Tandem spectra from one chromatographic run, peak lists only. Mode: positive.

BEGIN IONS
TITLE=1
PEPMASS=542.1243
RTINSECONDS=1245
283.0508 10
542.1207 100
END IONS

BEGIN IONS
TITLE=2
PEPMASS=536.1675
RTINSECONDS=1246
73.0464 29
147.0671 46
149.0462 33
281.0530 100
282.0536 23
299.0637 60
300.0643 14
503.1085 27
519.1393 16
536.1660 17
END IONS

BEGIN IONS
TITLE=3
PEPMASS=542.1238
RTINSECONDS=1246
283.0503 9
285.0468 7
507.1049 6
542.1232 100
END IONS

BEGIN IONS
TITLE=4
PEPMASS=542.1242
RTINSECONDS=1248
147.0669 6
283.0511 8
284.0533 7
301.0607 10
542.1218 100
END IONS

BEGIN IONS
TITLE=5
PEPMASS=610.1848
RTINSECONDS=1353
73.0460 54
147.0666 34
221.0862 50
267.0002 40
281.0522 37
285.0113 37
299.0627 29
355.0705 100
356.0716 28
610.1821 77
END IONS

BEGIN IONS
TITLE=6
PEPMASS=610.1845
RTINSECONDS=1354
73.0459 78
147.0663 41
149.0459 33
221.0858 64
267.0002 49
281.0526 46
285.0111 36
355.0706 100
356.0720 32
610.1821 67
END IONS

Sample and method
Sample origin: Burkholderia
Acquired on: impact
Preparation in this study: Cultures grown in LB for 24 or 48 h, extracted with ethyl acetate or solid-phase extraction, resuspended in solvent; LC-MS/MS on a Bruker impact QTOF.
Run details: strain: Burkholderia cenocepacia J2315; medium: LB; time: 48 h; extract: solid-phase extraction
Dataset: Burkholderia trimethoprim LB
Accession: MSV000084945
